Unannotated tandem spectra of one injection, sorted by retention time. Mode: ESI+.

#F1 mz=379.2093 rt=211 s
++++ [> 50 %]: m/z 379.2050
+++ [15–50 %]: m/z 111.0836,127.0821,131.0868,133.0182,140.9846,159.0773,162.0179,162.0939,163.0538,178.0646,183.0741,191.0680,193.0938,205.0311,209.1521,247.1247,262.1350,263.1267,273.1234,305.1384,319.2048,341.2519,357.0999,363.0593,366.1127,377.1513,377.2762

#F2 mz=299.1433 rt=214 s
++++ [> 50 %]: m/z 299.1474
++ [4–15 %]: m/z 99.0410,100.0587,111.0805,112.0809,113.0592,119.0507,142.0960,151.0983,155.1049,162.0663,177.0989,183.0797,183.1013,197.1192,209.0430,211.0679,211.0938,233.1529,235.1672,247.0719,247.1282,247.1658,251.1264,258.1973,267.1537,279.1960,280.1690

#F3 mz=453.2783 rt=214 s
++++ [> 50 %]: m/z 451.2664,453.2832
+++ [15–50 %]: m/z 233.0745
++ [4–15 %]: m/z 109.0987,131.0027,167.1015,168.0763,185.0846,229.1198,230.1129,249.1485,251.1359,251.2022,273.0745,277.1439,279.1633,283.0854,284.0994,322.1403,344.3053,355.1801,361.1991,385.1205,408.2018,417.2048,433.2462,435.2807,437.2398

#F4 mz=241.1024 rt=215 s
++++ [> 50 %]: m/z 241.1040
+++ [15–50 %]: m/z 99.0453,133.0966,137.0916,183.0986,196.0999,205.1055,210.1068,223.1368,223.1606
++ [4–15 %]: m/z 139.1159,193.1661,197.1304,200.1645,200.8413,201.1660,203.1111,205.1971,222.1176,223.0298,230.0464,230.0736

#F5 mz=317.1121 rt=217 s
++++ [> 50 %]: m/z 251.1624
+++ [15–50 %]: m/z 87.0476,107.0492,121.0998,124.0342,144.9806,159.0861,171.2175,185.0379,189.1161,201.0107,211.1387,216.0428,217.0802,219.0123,221.1542,222.1029,223.1161,225.1315,244.1694,251.1030,269.1365,281.1734,283.1495,299.1530,303.1663,315.1127,315.1976

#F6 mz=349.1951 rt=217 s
++++ [> 50 %]: m/z 349.1982
+++ [15–50 %]: m/z 109.0652,127.0734,183.1041,266.1425,313.1600,333.2096
++ [4–15 %]: m/z 93.0697,107.0925,113.0588,121.1020,144.0947,151.0715,153.0853,167.1075,171.0976,187.1495,189.1134,195.1029,235.1765,238.1209,259.1295,259.1648,275.1287,275.1617,293.2096,294.1110,295.1580

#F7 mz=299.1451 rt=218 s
++++ [> 50 %]: m/z 299.1475
+++ [15–50 %]: m/z 91.0538,100.0487,107.0478,108.0466,135.0403,145.1003,157.1103,158.0603,163.1200,165.0946,197.0617,205.0398,208.0794,211.0751,225.0903,226.1004,272.1569,280.1069,281.1474,283.2037,297.1538
++ [4–15 %]: m/z 98.9739,123.0449,124.0518,199.0783,242.0983,282.2327

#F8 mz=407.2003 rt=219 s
++++ [> 50 %]: m/z 251.1225,293.1364,407.2045
+++ [15–50 %]: m/z 135.0839,161.0583,169.0323,181.0863,183.0979,191.0648,199.1114,208.0673,221.0881,251.0529,252.0858,265.1076,265.1319,319.1579,322.0819,326.1692,329.2082,333.1403,336.2188,357.2422,386.0967,389.1979,399.1458,400.1490,405.1867

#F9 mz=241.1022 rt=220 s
++++ [> 50 %]: m/z 241.1026
+++ [15–50 %]: m/z 98.9776,99.0450,101.0568,109.0505,109.0645,125.0828,127.0729,155.1129,163.1450,164.0722,174.1136,181.1200,191.1482,205.0706,205.1219,209.1485,223.0795,225.1186,225.1904
++ [4–15 %]: m/z 93.0732,104.0719,135.0862,151.1174,179.1341,180.1404,183.1060,223.1328

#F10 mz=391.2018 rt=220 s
++++ [> 50 %]: m/z 391.2072
+++ [15–50 %]: m/z 227.1302,245.1393,333.1678,389.2420
++ [4–15 %]: m/z 133.1007,137.0561,167.1053,169.0893,170.0825,173.0562,173.1505,202.1167,208.1334,217.0929,228.1316,229.1283,231.1191,233.1095,235.0930,241.0881,247.1461,285.0794,300.1006,342.1494,355.2213,359.2122,382.1196

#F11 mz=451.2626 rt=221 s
++++ [> 50 %]: m/z 451.2644
+++ [15–50 %]: m/z 415.2353,433.2612,449.2476
++ [4–15 %]: m/z 80.0589,93.0715,98.0824,151.0761,165.0536,175.1061,176.1063,189.1295,195.1249,205.1217,210.1470,215.0571,227.1290,238.2677,243.1245,245.1034,247.1248,249.1576,257.1166,286.1167,309.1101,318.1491,353.2022,381.2101

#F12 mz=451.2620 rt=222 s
++++ [> 50 %]: m/z 451.2649
+++ [15–50 %]: m/z 237.1073,435.2764,449.2546
++ [4–15 %]: m/z 117.0535,141.0510,157.0979,170.1117,186.1101,189.0968,209.0746,213.1080,231.1260,233.1224,249.0604,251.1264,252.0898,295.1201,309.1209,319.1661,357.0966,368.9920,377.1890,378.2069,393.2133,405.2458,407.2246,416.2926

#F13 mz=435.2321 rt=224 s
++++ [> 50 %]: m/z 435.2369
+++ [15–50 %]: m/z 95.0500,101.0550,120.0870,127.0754,135.1142,143.0683,149.0586,165.0535,169.1026,173.0959,175.0691,181.0428,195.0998,216.1946,235.0956,251.0914,260.0852,268.1209,271.1457,273.1102,348.1103,353.1071,355.1682,399.2399,401.2183,433.2239,433.2539

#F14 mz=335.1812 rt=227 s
++++ [> 50 %]: m/z 335.1809
+++ [15–50 %]: m/z 157.0815,175.1097,176.0719,229.9918,248.0837,333.2042
++ [4–15 %]: m/z 98.0666,121.0580,123.0822,125.0898,137.0611,139.0477,147.0788,151.1153,167.0733,177.0855,189.1186,222.0403,230.1701,232.0805,233.0341,234.1024,241.1382,261.0014,270.1826,309.1837,330.1818

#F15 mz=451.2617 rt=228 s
++++ [> 50 %]: m/z 449.2467,451.2669
+++ [15–50 %]: m/z 245.1412,251.1257,449.1474
++ [4–15 %]: m/z 85.0561,96.0928,160.0949,163.0718,167.0719,181.0465,183.1013,187.1521,191.0655,235.1206,243.1248,251.0950,279.1566,346.1740,349.1911,362.2218,363.1700,393.2235,398.2605,431.1956,431.2308,449.2954,449.3952

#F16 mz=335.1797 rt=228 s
++++ [> 50 %]: m/z 335.1814
++ [4–15 %]: m/z 109.0624,113.0634,127.1587,133.0575,137.0986,149.0953,159.1237,161.1296,168.0685,177.1387,183.0690,185.1334,190.0978,191.1040,201.8642,214.1792,215.0691,219.1345,224.1763,231.0685,231.1048,233.1134,236.0965,281.2033,288.1519,316.1846,318.1992

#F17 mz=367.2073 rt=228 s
++++ [> 50 %]: m/z 367.2084
+++ [15–50 %]: m/z 85.0470,111.0817,113.0952,123.0381,139.0525,141.0960,159.0860,163.0184,163.0413,171.1184,175.1010,181.1126,199.1374,207.0983,214.0860,217.1183,251.1107,273.1567,283.1469,293.2211,307.1465,315.1939,331.1961,333.2057,349.1997,349.2450,351.2427

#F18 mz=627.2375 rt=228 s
++++ [> 50 %]: m/z 192.0743,209.0787,351.2111
+++ [15–50 %]: m/z 121.0647,145.0884,151.0739,153.0581,153.0877,167.0726,176.0457,177.0496,179.0708,180.0742,181.0538,181.0885,191.0679,192.1019,261.1465,263.0896,279.1646,279.2099,323.1777,327.1350,340.1166,397.7122,405.2138,479.2542,625.3223

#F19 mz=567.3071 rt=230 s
++++ [> 50 %]: m/z 565.2913,565.3423,567.3150
+++ [15–50 %]: m/z 124.9986,139.0807,176.0748,193.1199,207.0627,207.1011,244.2066,254.1113,265.1459,284.0827,304.1552,321.1153,327.1520,349.2003,355.2213,362.1119,415.1125,430.2513,455.2061,479.1583,489.3384,507.2856,521.3134,549.3376,562.3477

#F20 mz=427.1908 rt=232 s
++++ [> 50 %]: m/z 225.1099,427.1946
+++ [15–50 %]: m/z 121.0753,127.0718,127.1112,165.0934,177.1303,183.1008,198.1153,205.1507,209.0777,211.1034,231.1351,243.1739,255.0321,275.1268,287.0704,291.1915,295.1537,307.1172,341.0309,350.2087,368.2188,375.2491,393.2718,403.1949,407.2478,425.2109

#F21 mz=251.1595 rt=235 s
++++ [> 50 %]: m/z 251.1613
++ [4–15 %]: m/z 95.0590,121.1019,123.0955,123.1154,141.0935,147.1151,151.1136,153.0876,161.0840,169.1183,175.0904,175.1088,197.0128,199.1092,213.0440,230.0886,231.1017,233.0798,233.1566,240.1158

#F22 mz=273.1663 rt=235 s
++++ [> 50 %]: m/z 97.1036,123.0800,125.0965,143.0732,143.0994,185.0818,189.1099,199.1401,214.1383,217.1454,256.1660
+++ [15–50 %]: m/z 126.0785,131.0846,141.1314,157.1203,165.0895,193.1161,193.1521,209.1898,213.7596,217.1064,233.1123,237.1280,237.1839,241.0734,243.1122,257.1391,270.9951

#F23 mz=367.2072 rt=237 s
++++ [> 50 %]: m/z 367.2095
+++ [15–50 %]: m/z 123.0822,151.0688,350.1981,365.1975,365.2251
++ [4–15 %]: m/z 99.0413,99.0789,119.0331,131.0823,137.1007,155.1072,165.0869,189.1323,196.1109,203.1421,215.1740,229.1409,234.1328,249.1482,261.1269,276.1797,287.1653,293.1935,293.2310,320.1664,330.1781,351.1415

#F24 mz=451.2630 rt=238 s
++++ [> 50 %]: m/z 451.2646
+++ [15–50 %]: m/z 95.0860,123.1197,127.0756,151.1160,167.1066,195.1053,221.1300,222.0549,235.1332,241.0947,261.1124,265.1032,265.1421,269.1326,275.1445,319.6852,363.1503,417.2690,431.2424,433.2527,435.2312,449.2451
++ [4–15 %]: m/z 109.0653,145.1002,157.1076,165.0907,307.1577

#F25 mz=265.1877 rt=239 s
++++ [> 50 %]: m/z 99.0430,109.0651,109.1005,135.0446,145.1047,153.1015,166.0269,167.1064,175.1452,187.1542,205.1545,209.1143,222.1927,223.1212,249.1489
+++ [15–50 %]: m/z 85.0283,111.0771,156.0856,159.1106,191.1254,205.1248,211.0858,217.0765,224.0592,246.1110,246.1422,247.1305,256.1302

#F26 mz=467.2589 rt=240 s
++++ [> 50 %]: m/z 465.2420,467.2609
+++ [15–50 %]: m/z 149.0996,183.0737,188.0816,195.0855,197.1129,210.1552,225.1097,235.0901,239.1225,249.1885,251.1223,254.1421,255.1622,260.1714,261.1097,281.1723,286.1228,290.1454,291.1572,293.1280,297.1274,345.1694,351.2266,403.2105,449.2333,457.7233

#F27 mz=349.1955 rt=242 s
++++ [> 50 %]: m/z 349.1968
++ [4–15 %]: m/z 95.0879,105.0699,111.0800,113.0590,125.0973,157.0601,173.1167,175.0980,182.0461,190.0919,203.1419,223.0828,235.1283,239.1320,243.1864,245.1396,251.1482,258.1680,265.1291,290.1288,315.2005,317.1656,331.2462,333.2016,333.2255,347.1892,347.2226

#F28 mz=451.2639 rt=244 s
++++ [> 50 %]: m/z 451.2671
+++ [15–50 %]: m/z 228.1282,235.0916,335.1856,393.2226,414.2165,449.2524
++ [4–15 %]: m/z 151.1129,161.0941,169.0871,184.1103,185.0952,195.1026,209.0563,209.0785,244.1101,255.0896,255.1405,261.1708,265.1092,281.0995,309.1643,347.1895,358.8824,363.2227,377.1913,432.2749,449.2163

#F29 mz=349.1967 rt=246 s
++++ [> 50 %]: m/z 349.1984
+++ [15–50 %]: m/z 174.0481,175.0743,347.1728
++ [4–15 %]: m/z 85.0413,95.0879,113.0611,117.0921,139.1062,157.1225,183.0955,185.1275,191.1119,193.0854,195.0273,211.1266,219.0942,239.1043,251.0880,255.1371,258.1040,291.1531,293.1761,305.1834,308.1862,313.0825,330.1235,333.2281

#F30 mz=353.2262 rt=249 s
++++ [> 50 %]: m/z 351.2172,353.2292
+++ [15–50 %]: m/z 101.0632,141.0913,205.1142,211.0954,215.1393,252.0331,336.2386
++ [4–15 %]: m/z 83.0570,99.0434,125.0967,134.0610,163.1075,165.0923,166.1097,173.1398,194.1583,209.1094,210.1214,219.1096,232.2143,238.0960,247.1064,261.1595,265.0682,294.0334,303.1868

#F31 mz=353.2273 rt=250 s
++++ [> 50 %]: m/z 353.2286
++ [4–15 %]: m/z 95.0862,101.0632,107.0863,114.0885,119.0854,125.0365,127.0801,134.0979,173.1145,196.1279,202.0680,219.0947,226.0766,235.1367,236.0904,252.2386,264.1092,292.1275,305.0693,317.1699,320.2095,334.2260,335.1798,337.1648,337.1995,338.1766,351.2130

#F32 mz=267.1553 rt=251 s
++++ [> 50 %]: m/z 267.1570
+++ [15–50 %]: m/z 123.0404,149.0953,165.1254,184.1484,193.1495,249.1862,265.1426
++ [4–15 %]: m/z 135.0774,161.1322,165.0845,167.1069,170.1273,173.1276,175.1089,175.1458,193.1163,202.1077,207.1327,222.1236,231.1472,232.1414,233.1559,249.1108,249.1548,250.1491,250.1932,251.1233

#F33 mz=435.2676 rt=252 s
++++ [> 50 %]: m/z 435.2703
+++ [15–50 %]: m/z 169.1232,417.2622,433.2511
++ [4–15 %]: m/z 99.0411,109.0798,113.0991,147.0569,165.0509,184.0765,185.1275,195.0579,201.0977,209.0570,211.1440,235.0995,237.0854,267.1629,281.1627,292.1983,339.1983,347.1261,347.1798,371.2325,376.2259,385.1197,403.1645,433.2246

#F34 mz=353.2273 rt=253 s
++++ [> 50 %]: m/z 353.2290
+++ [15–50 %]: m/z 91.0422,99.0450,100.0464,107.0880,127.0752,150.1008,164.1054,165.1659,171.1257,183.0980,186.9854,201.1286,213.0376,232.9150,233.1673,235.1726,256.1940,278.2514,305.1483,332.6681,334.1554,336.1606,337.2276,351.0886,351.1819,351.2126,351.2640

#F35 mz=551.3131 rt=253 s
++++ [> 50 %]: m/z 551.3106
+++ [15–50 %]: m/z 111.0477,118.0875,127.0056,140.0660,147.0517,154.0793,165.0891,186.0699,195.0967,196.0714,204.0737,235.0687,235.0932,262.0540,269.1257,309.2566,375.1408,393.2264,405.1283,419.2283,458.8191,491.2548,493.2758,533.2986,535.2933,543.1942,549.3073

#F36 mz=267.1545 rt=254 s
++++ [> 50 %]: m/z 267.1555
+++ [15–50 %]: m/z 95.0470,107.0880,109.0235,152.8999,175.0978,192.1068,231.1313,248.1709
++ [4–15 %]: m/z 98.0565,113.0588,143.1062,149.0923,162.1393,187.1460,197.0486,203.1388,204.0993,206.1672,221.1207,223.1320,223.2075,231.1706,233.1490,233.1855,244.0906,249.1696,251.1686

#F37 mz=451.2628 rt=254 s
++++ [> 50 %]: m/z 449.2467,451.2626
+++ [15–50 %]: m/z 85.0926,183.0993,187.1569,209.0768,209.1488,224.1069,305.1273,381.8083,394.2078,417.1571
++ [4–15 %]: m/z 95.0849,120.0780,169.1204,197.1045,207.1176,211.0916,215.1443,275.1210,307.1483,342.1716,393.2199,395.1850,403.1985,407.1750,430.6753,435.2663

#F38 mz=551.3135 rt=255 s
++++ [> 50 %]: m/z 184.0738,549.2697,551.3135
+++ [15–50 %]: m/z 135.0816,155.1069,167.1115,171.1230,180.0950,204.0851,213.1451,234.1109,241.1067,255.1177,257.1288,265.1374,267.1527,279.1157,309.1689,313.1631,335.1372,335.1784,337.1237,377.2303,435.2272,533.3071,533.3552,548.2931,549.2992

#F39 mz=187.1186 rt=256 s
++++ [> 50 %]: m/z 187.1167
+++ [15–50 %]: m/z 97.1026,109.0986,153.0899,170.0829,171.1010

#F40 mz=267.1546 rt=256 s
++++ [> 50 %]: m/z 267.1546
+++ [15–50 %]: m/z 99.0293,123.0844,125.0952,126.0985,127.1136,132.0508,139.0852,149.0975,173.0959,177.0881,180.0900,185.1249,191.0955,203.1108,207.1381,221.2012,232.1350,232.1866,245.0691,249.1352,249.1845,251.1970
++ [4–15 %]: m/z 160.9929,169.0974,249.2424,249.8276,249.8905

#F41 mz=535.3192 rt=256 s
++++ [> 50 %]: m/z 535.3180
+++ [15–50 %]: m/z 177.0632,319.1548,361.1949,515.3135,533.3039
++ [4–15 %]: m/z 97.0653,123.0689,155.1072,179.0866,184.0751,197.0853,204.1253,207.0659,211.1210,223.0741,229.0143,241.1319,247.1298,261.1122,283.1937,285.1237,297.1143,318.1846,367.1500,393.1773,517.2759,517.3443

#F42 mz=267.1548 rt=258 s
++++ [> 50 %]: m/z 267.1578
+++ [15–50 %]: m/z 109.0550,117.0535,117.0707,153.0975,159.0809,163.1099,165.1279,167.1094,168.1098,171.1235,173.1248,181.1313,205.0940,231.1410,251.1231,265.1100
++ [4–15 %]: m/z 95.0842,99.0453,108.0880,131.1394,141.0912,162.1068,169.8390,179.1041,207.1411,238.1940,249.1452

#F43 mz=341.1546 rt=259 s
++++ [> 50 %]: m/z 341.1555
+++ [15–50 %]: m/z 167.1066,323.1771
++ [4–15 %]: m/z 99.0471,99.0888,107.0840,109.0965,115.0432,124.1138,128.0741,137.0890,145.0978,151.1109,153.0874,163.0715,164.1516,174.0771,177.1225,178.0593,195.1721,205.1223,207.0950,229.1046,244.1066,265.1843,279.0982,292.2052,327.2122

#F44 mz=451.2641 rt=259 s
++++ [> 50 %]: m/z 227.1259,415.2352,449.2506,451.2642
+++ [15–50 %]: m/z 109.0638,125.0948,126.0985,139.0499,151.1177,169.1129,182.0515,189.1102,225.1101,226.0852,228.1268,233.0825,245.1386,272.0350,397.2234,415.1898,416.2376,433.2595
++ [4–15 %]: m/z 227.0955,229.1257,251.1702,342.7139,432.2604,435.2467

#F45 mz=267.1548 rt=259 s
++++ [> 50 %]: m/z 267.1572
+++ [15–50 %]: m/z 95.0394,101.1010,106.0766,151.0785,168.1018,177.1251,181.0185,185.0788,187.0755,193.1325,224.1431,229.1197,231.1529,233.1464,249.1450,251.1652,260.1558
++ [4–15 %]: m/z 167.1118,209.1146,215.1563,221.1063,251.1165,251.1954

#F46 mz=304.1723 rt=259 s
++++ [> 50 %]: m/z 113.0607
+++ [15–50 %]: m/z 97.1085,114.0649,121.0995,137.0600,138.0583,147.0981,187.1136,191.1450,203.1221,217.0739,241.1504,245.0784,253.0706,268.1404,288.1446
++ [4–15 %]: m/z 141.0957,165.0663,165.1303,175.0164,182.0918,215.0599,222.9966,233.0521,241.1226,243.1275,249.1763,277.1136

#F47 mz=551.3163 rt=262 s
++++ [> 50 %]: m/z 549.3039,551.3193
+++ [15–50 %]: m/z 95.0511,123.0380,161.1067,180.0420,183.0795,183.1022,184.0614,184.1265,233.1040,241.1104,249.1419,267.1652,277.1814,279.1530,286.1032,291.1205,291.1629,295.1164,335.1681,349.2037,359.1842,389.2110,393.2185,435.2366,488.2635,549.3625

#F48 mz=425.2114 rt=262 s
++++ [> 50 %]: m/z 425.2169
+++ [15–50 %]: m/z 99.0472,131.0846,156.0909,167.1034,180.0633,194.1691,195.1054,197.1214,205.0524,215.1243,223.0979,225.0893,225.1581,227.0476,238.0587,246.1021,247.1655,262.1771,267.2022,280.1220,305.2324,315.1794,356.1899,391.1976,409.2530,423.1907,423.2373

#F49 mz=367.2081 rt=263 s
++++ [> 50 %]: m/z 367.2070
+++ [15–50 %]: m/z 75.0440,91.0557,117.0513,139.0947,147.1224,153.0925,167.0785,168.0736,172.1175,175.0930,178.1180,182.0840,195.1055,231.1774,277.2101,305.2500,307.1739,323.2169,325.1891,326.1486,333.2068,350.1609,350.2094,350.7500,351.1808,351.2574,365.1983

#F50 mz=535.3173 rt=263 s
++++ [> 50 %]: m/z 533.3013,535.3232
+++ [15–50 %]: m/z 83.0551,119.0832,136.0512,163.0311,181.0804,184.0699,195.1333,207.1440,217.1182,227.0897,249.1399,261.1123,265.1407,269.1820,272.2029,275.1680,318.2097,327.0808,360.2231,387.2258,461.2892,475.2766,491.2784,504.1849,517.3024,533.3064

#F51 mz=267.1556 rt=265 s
++++ [> 50 %]: m/z 267.1544
+++ [15–50 %]: m/z 94.9794,103.0387,115.1118,161.0690,166.0865,185.9797,191.1151,223.1249,231.1745,239.1110,249.1202,249.1485,251.1650,253.9938
++ [4–15 %]: m/z 149.0588,171.0845,194.7887,213.8180

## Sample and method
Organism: Homo sapiens
Mass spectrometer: maXis
Preparation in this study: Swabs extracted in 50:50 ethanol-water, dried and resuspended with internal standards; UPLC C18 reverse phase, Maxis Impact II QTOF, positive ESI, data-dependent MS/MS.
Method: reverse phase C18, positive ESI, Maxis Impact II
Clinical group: healthy
Time: Week 3
Material: skin swab, lower back
Title: Lululemon clothes study
Tags: clothes, beauty
